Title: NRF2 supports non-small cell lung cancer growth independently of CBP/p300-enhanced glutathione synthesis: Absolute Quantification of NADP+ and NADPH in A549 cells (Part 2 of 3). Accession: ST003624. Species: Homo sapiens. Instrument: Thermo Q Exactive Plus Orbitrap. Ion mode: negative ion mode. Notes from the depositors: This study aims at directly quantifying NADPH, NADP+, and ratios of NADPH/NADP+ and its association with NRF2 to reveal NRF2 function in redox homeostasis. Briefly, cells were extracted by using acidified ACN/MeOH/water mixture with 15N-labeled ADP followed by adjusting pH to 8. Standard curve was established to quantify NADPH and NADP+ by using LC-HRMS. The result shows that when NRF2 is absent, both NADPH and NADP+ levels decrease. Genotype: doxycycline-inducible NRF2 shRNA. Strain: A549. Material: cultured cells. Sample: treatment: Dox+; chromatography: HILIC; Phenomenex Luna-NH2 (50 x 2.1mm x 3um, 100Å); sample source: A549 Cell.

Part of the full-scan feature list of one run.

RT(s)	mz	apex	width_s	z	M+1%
126	425.146	1.0e5	3	-	-
126	523.329	1.0e5	15	-	-
126	449.291	9.4e4	8	-	-
126	587.112	8.6e4	3	-	-
126	468.286	8.1e4	8	-	-
126	511.329	3.7e5	36	1	28
126	179.056	2.2e5	22	-	-
126	406.086	1.4e5	4	-	-
126	419.282	1.2e5	19	-	-
126	340.057	1.1e5	7	-	-
126	408.037	9.8e4	9	-	-
126	428.068	9.8e4	4	-	-
126	157.036	9.1e4	29	-	-
126	345.036	8.6e4	10	-	-
126	362.978	8.4e4	6	-	-
126	386.054	6.7e4	6	-	-
126	187.010	3.3e5	40	-	-
126	136.992	9.4e4	72	-	-
126	177.034	7.8e4	12	-	-
127	143.046	2.1e5	3	-	-
127	254.079	6.3e5	11	-	-
127	203.023	4.3e5	42	-	-
127	410.062	3.0e5	14	-	-
127	207.070	1.9e5	31	-	-
127	388.067	8.0e4	9	-	-
127	253.021	8.1e4	64	-	-
128	128.036	2.6e5	10	-	-
128	141.028	7.3e4	7	-	-
128	216.980	7.2e4	9	-	-
128	344.033	6.6e5	13	-	-
128	210.089	4.1e5	11	-	-
128	433.297	1.9e5	15	1	27
128	344.023	9.7e4	12	-	-
128	80.965	7.3e4	5	-	-
128	179.046	7.3e4	8	-	-
128	514.304	7.0e4	3	-	-
128	525.344	6.7e4	3	-	-
128	288.066	7.2e5	11	1	10
128	350.041	5.8e5	14	1	12
128	486.048	5.7e5	13	1	19
128	143.046	2.8e5	3	-	-
128	359.015	2.7e5	35	-	-
128	160.008	2.5e5	11	-	-
128	76.521	2.0e5	11	-	-
128	236.992	1.7e5	37	-	-
128	390.029	1.6e5	14	-	-
128	635.144	1.2e5	6	-	-
128	613.161	1.2e5	8	1	37
128	472.032	9.0e4	6	-	-
128	568.052	8.5e4	17	-	-
128	255.082	8.2e4	10	-	-
128	63.957	7.9e4	13	-	-
128	651.109	6.8e4	7	-	-
129	228.099	3.1e5	11	-	-
129	193.054	2.1e5	25	-	-
129	68.996	1.8e5	41	-	-
129	562.034	1.5e5	12	-	-
129	590.033	9.2e4	11	-	-
129	673.091	7.1e4	4	-	-
129	366.014	1.2e5	16	-	-
129	176.043	1.4e5	26	-	-
129	258.922	7.1e4	12	-	-
130	84.951	9.4e5	3	-	-
130	271.086	4.0e5	35	-	-
130	283.029	2.2e5	44	-	-
130	426.026	1.6e5	11	-	-
130	247.041	1.4e5	19	-	-
130	432.044	1.4e5	12	-	-
130	508.030	1.3e5	14	-	-
130	309.085	9.4e4	10	-	-
131	143.046	2.0e5	6	-	-
131	65.015	1.2e6	3	-	-
131	76.970	3.6e5	3	-	-
131	141.026	1.3e5	9	-	-
131	80.965	7.6e4	19	-	-
131	84.951	9.7e5	5	-	-
132	263.041	1.2e5	5	-	-
132	210.932	1.8e5	61	-	-
132	260.089	7.9e4	12	-	-
133	136.937	3.4e5	58	-	-
133	157.124	1.7e5	77	-	-
133	65.015	1.0e6	3	-	-
133	132.982	1.1e6	18	-	-
133	241.060	4.1e5	5	-	-
133	208.935	4.0e5	75	-	-
133	189.008	7.6e4	15	-	-
133	141.029	7.2e4	6	-	-
134	155.947	9.9e5	15	-	-
134	274.087	2.9e5	19	-	-
134	235.953	1.2e5	59	-	-
134	61.021	9.8e4	2	-	-
135	73.030	5.1e5	12	-	-
135	319.080	9.2e4	17	-	-
137	84.951	9.4e5	3	-	-
137	76.970	3.7e5	3	-	-
137	306.100	1.0e5	8	-	-
137	318.077	7.1e5	18	-	-
137	306.091	1.7e5	5	-	-
137	196.109	1.6e5	18	-	-
137	240.099	1.5e5	18	-	-
137	128.036	1.4e5	6	-	-
137	203.030	6.9e4	20	-	-
138	61.021	7.4e4	1	-	-
138	256.919	7.9e4	22	-	-
138	175.043	1.9e6	1	-	-
138	94.981	1.1e6	5	-	-
138	65.015	9.5e5	5	-	-
139	175.043	1.9e6	2	-	-
139	78.959	3.4e5	1	-	-
139	158.046	1.0e5	43	-	-
140	140.012	1.8e5	4	-	-
140	76.970	3.5e5	2	-	-
140	78.959	3.6e5	5	-	-
140	61.021	8.4e4	4	-	-
141	99.007	3.2e5	4	-	-
141	155.947	1.1e6	5	-	-
142	94.981	1.1e6	2	-	-
142	135.971	6.4e5	5	-	-
142	76.970	3.5e5	3	-	-
143	65.015	8.3e5	5	-	-
143	621.002	8.7e4	35	-	-
144	84.951	7.3e5	3	-	-
145	94.981	1.0e6	3	-	-
145	65.015	7.2e5	6	-	-
145	154.028	4.0e5	6	-	-
145	68.996	1.6e5	5	-	-
147	76.970	3.4e5	2	-	-
147	156.991	1.7e6	7	-	-
147	485.313	1.1e5	34	-	-
148	155.947	1.2e6	7	-	-
148	78.966	8.8e4	42	-	-
148	175.043	1.5e6	4	-	-
148	94.981	1.1e6	4	-	-
148	84.951	7.8e5	4	-	-
148	73.030	4.8e5	3	-	-
148	96.977	4.4e5	9	-	-
149	132.982	7.8e5	3	-	-
149	76.970	3.5e5	2	-	-
150	98.972	1.2e5	33	-	-
151	84.951	7.0e5	6	-	-
151	96.977	4.0e5	4	-	-
152	172.081	1.7e5	16	-	-
152	172.951	7.0e4	7	-	-
153	141.012	3.8e5	15	-	-
153	82.954	1.9e6	2	-	-
153	65.015	5.8e5	2	-	-
153	141.024	2.9e5	3	-	-
153	83.025	2.8e5	19	-	-
154	156.991	1.5e6	2	-	-
154	155.947	1.3e6	6	-	-
154	96.977	3.7e5	35	-	-
154	154.954	7.9e4	10	-	-
155	76.970	3.4e5	6	-	-
156	99.007	3.4e5	14	-	-
156	68.996	1.5e5	12	-	-
156	172.082	1.4e5	5	-	-
156	82.954	1.9e6	5	-	-
156	156.991	1.4e6	2	-	-
156	94.981	9.8e5	1	-	-
156	65.015	5.9e5	2	-	-
156	172.950	6.7e4	6	-	-
157	84.951	6.5e5	6	-	-
158	156.991	1.3e6	4	-	-
158	76.970	3.5e5	7	-	-
158	99.007	3.3e5	2	-	-
158	94.981	1.0e6	3	-	-
159	155.947	1.6e6	13	-	-
159	172.098	9.8e4	4	-	-
160	172.096	1.4e5	28	-	-
160	82.954	1.9e6	2	-	-
160	172.951	7.5e4	3	-	-
160	132.982	6.2e5	3	-	-
160	407.281	1.3e5	64	-	-
161	73.030	5.0e5	1	-	-
162	141.012	4.0e5	11	-	-
162	154.941	1.1e5	13	-	-
163	94.981	1.1e6	6	-	-
163	132.982	5.9e5	1	-	-
163	73.030	4.9e5	4	-	-
164	175.043	1.6e6	7	-	-
164	328.985	6.8e4	41	-	-
164	172.950	7.3e4	4	-	-
165	71.014	2.3e5	9	-	-
165	73.030	5.1e5	1	-	-
166	61.020	7.0e4	3	-	-
166	82.954	1.9e6	4	-	-
166	155.002	2.9e5	8	-	-
166	387.027	7.7e4	42	-	-
166	568.978	6.8e4	33	-	-
166	99.007	3.4e5	14	-	-
167	141.012	3.5e5	5	-	-
167	61.021	6.7e4	2	-	-
168	135.971	4.5e5	23	-	-
168	94.981	1.0e6	5	-	-
168	84.951	6.4e5	3	-	-
168	172.966	7.3e4	15	-	-
169	172.951	7.3e4	4	-	-
169	82.954	1.9e6	4	-	-
169	155.947	1.3e6	2	-	-
169	175.043	1.3e6	2	-	-
169	76.970	3.7e5	6	-	-
169	526.351	1.4e5	7	-	-
170	133.015	3.0e5	12	1	7
170	203.068	7.4e4	9	-	-
171	76.970	3.2e5	1	-	-
171	189.052	1.4e5	6	-	-
172	172.082	9.7e4	11	-	-
172	76.970	3.3e5	2	-	-
173	156.991	1.1e6	2	-	-
173	172.081	1.1e5	11	-	-
173	172.951	7.8e4	7	-	-
173	155.947	1.6e6	4	-	-
173	94.981	1.1e6	4	-	-
173	84.951	6.1e5	3	-	-
173	132.982	6.1e5	20	-	-
173	545.016	1.2e5	42	-	-
173	71.014	2.4e5	9	-	-
174	73.030	5.4e5	6	-	-
174	156.991	1.0e6	3	-	-
174	175.043	1.4e6	4	-	-
174	133.015	3.3e5	3	-	-
175	76.970	3.4e5	3	-	-
175	345.016	6.9e4	42	-	-
175	84.951	5.7e5	5	-	-
177	156.991	9.5e5	5	-	-
177	76.970	3.0e5	1	-	-
177	82.954	1.6e6	4	-	-
177	318.077	1.2e5	4	-	-
177	310.957	9.4e4	27	-	-
178	214.969	7.9e4	40	-	-
178	370.869	7.7e4	17	-	-
178	155.947	1.5e6	5	-	-
178	133.015	3.6e5	4	-	-
178	293.892	9.2e4	31	-	-
178	95.981	7.0e4	104	-	-
179	329.031	1.4e5	3	-	-
180	94.981	1.1e6	7	-	-
180	156.944	1.1e6	51	-	-
180	76.970	3.5e5	3	-	-
180	310.902	2.1e5	32	-	-
180	61.021	8.1e4	2	-	-
180	78.959	5.4e5	2	-	-
181	292.892	3.8e5	35	-	-
181	84.951	5.5e5	3	-	-
181	115.004	4.5e5	21	-	-
181	234.922	3.0e5	43	-	-
181	130.051	1.4e5	1	-	-
181	133.015	8.0e5	3	-	-
181	96.970	3.0e5	1	-	-
181	233.978	2.5e5	42	-	-
182	173.958	1.1e6	57	1	14
182	82.954	1.5e6	7	-	-
182	233.924	4.4e5	41	-	-
182	76.970	3.4e5	3	-	-
182	302.099	7.6e4	2	-	-
182	156.991	9.1e5	4	-	-
182	232.011	8.7e5	3	1	6
182	96.970	5.1e5	2	-	-
182	218.963	3.6e5	50	-	-
182	292.946	3.3e5	41	-	-
182	307.997	2.9e5	3	-	-
182	192.018	2.0e5	3	-	-
182	234.976	1.9e5	43	-	-
182	390.000	1.4e5	2	-	-
182	289.986	7.2e4	3	-	-
183	155.947	1.7e6	5	-	-
183	174.955	7.9e5	53	-	-
183	314.014	1.3e5	3	-	-
183	247.976	1.0e5	2	-	-
183	243.062	9.4e4	2	-	-
183	115.004	7.6e5	1	-	-
183	231.062	2.7e5	3	1	10
183	613.141	2.6e5	3	1	22
183	261.073	2.2e5	3	-	-
183	193.054	1.1e5	10	-	-
183	131.035	4.7e5	4	-	-
184	286.912	8.9e4	57	-	-
184	188.057	1.9e6	3	1	8
184	117.020	9.7e5	3	-	-
184	71.014	4.7e5	5	-	-
184	145.051	2.6e5	4	-	-
184	88.041	6.6e5	3	-	-
184	73.030	6.6e5	4	-	-
184	128.036	7.1e4	4	-	-
185	132.982	4.7e5	3	-	-
185	147.030	9.6e5	3	-	-
185	218.067	7.4e5	3	1	8
185	114.020	3.8e5	3	-	-
185	272.009	3.2e5	3	1	12
185	156.031	2.0e5	3	-	-
185	278.026	1.4e5	3	-	-
185	189.077	8.1e4	7	-	-
185	130.051	1.8e6	3	1	5
185	134.018	9.7e5	2	-	-
185	175.038	2.7e5	3	-	-
185	256.044	2.6e5	3	1	10
185	67.345	1.6e5	3	-	-
185	196.023	1.2e5	3	-	-
185	187.061	9.9e4	6	-	-
185	354.012	8.7e4	3	-	-
185	650.038	7.6e4	3	-	-
185	425.984	7.4e4	3	-	-
185	201.077	7.1e4	6	-	-
186	300.049	5.5e5	2	1	8
186	351.518	2.2e5	3	2	33
186	710.061	8.7e4	3	-	-
186	726.025	7.8e4	4	-	-
186	628.057	8.5e5	3	1	18
186	302.534	2.3e5	3	2	18
186	172.081	6.9e4	9	-	-
186	155.947	1.2e6	3	-	-
186	167.002	2.5e5	4	-	-
186	173.082	1.1e5	9	-	-
186	704.043	9.7e4	3	1	23
186	204.051	9.1e4	2	-	-
186	430.512	7.1e4	2	-	-
187	85.030	6.9e5	4	-	-
187	72.993	3.5e5	2	-	-
187	175.061	3.4e5	12	1	10
187	100.041	1.5e5	3	-	-
187	177.040	1.3e5	11	-	-
187	191.056	8.7e4	7	-	-
187	156.991	8.3e5	9	-	-
187	145.051	3.6e5	4	-	-
187	171.042	1.4e5	2	-	-
187	173.046	1.3e5	7	-	-
187	163.025	7.6e4	8	-	-
187	142.020	1.9e6	4	-	-
187	131.035	8.3e5	3	1	5
187	85.030	6.1e5	2	-	-
187	76.970	3.1e5	2	-	-
187	159.067	2.2e5	5	-	-
188	89.025	1.7e6	2	-	-
188	72.993	9.1e5	2	-	-
189	73.030	1.4e6	4	1	4
189	215.018	2.8e5	3	-	-
189	247.040	2.3e5	3	-	-
189	236.988	1.8e5	3	-	-
189	663.017	1.3e5	3	1	26
189	312.986	1.1e5	3	-	-
189	236.999	9.6e4	3	-	-
189	587.031	6.9e5	3	1	17
189	145.015	6.5e5	2	-	-
189	230.982	2.6e5	3	-	-
189	99.009	1.6e5	4	-	-
189	154.997	1.2e5	3	-	-
189	669.034	9.9e4	3	-	-
189	306.980	7.9e4	3	-	-
189	90.028	6.8e4	3	-	-
189	72.993	9.4e5	2	-	-
189	155.947	7.7e5	1	-	-
189	87.045	1.7e5	4	-	-
189	132.031	1.3e5	3	-	-
189	241.012	1.2e5	3	-	-
189	275.089	1.1e5	3	-	-
190	73.030	1.2e6	2	-	-
190	175.036	3.0e5	3	-	-
190	384.957	1.9e5	4	1	19
190	62.786	1.3e5	3	-	-
190	333.092	1.2e5	3	-	-
190	535.038	8.6e4	3	-	-
190	155.035	7.2e4	5	-	-
190	89.025	1.5e6	2	-	-
190	141.012	3.2e5	13	-	-
190	187.098	2.6e5	6	-	-
190	338.067	1.6e5	3	-	-
190	169.051	7.0e4	9	-	-
190	289.102	1.2e5	3	1	18
191	142.020	1.8e6	3	-	-
191	273.038	1.2e5	3	-	-
191	363.984	9.2e4	3	-	-
191	201.113	7.3e4	4	-	-
191	354.061	7.1e4	3	-	-
191	259.022	1.1e6	3	1	8
191	190.018	1.0e6	2	1	6
191	68.051	4.9e5	3	-	-
191	341.026	1.1e5	2	-	-
191	146.028	1.1e5	2	-	-
191	287.986	8.2e4	3	-	-
191	212.000	8.0e4	3	-	-
191	171.007	2.1e5	3	-	-
191	174.962	1.7e5	13	-	-
191	235.954	8.7e4	14	-	-
191	61.021	7.1e4	1	-	-
192	309.171	8.9e4	9	-	-
192	373.084	8.3e4	3	-	-
192	307.112	1.4e6	3	1	15
192	87.045	1.1e6	2	1	4
192	73.030	6.5e5	5	-	-
192	229.135	4.5e5	3	1	21
192	99.046	2.8e5	3	-	-
192	103.004	1.1e5	3	-	-
192	171.030	8.5e4	5	-	-
192	155.947	1.6e6	3	-	-
192	84.951	4.6e5	4	-	-
192	351.102	1.9e5	3	1	21
192	143.035	1.9e5	9	-	-
192	274.130	1.9e5	3	1	11
192	157.051	1.4e5	12	1	14
192	176.047	9.4e4	13	-	-
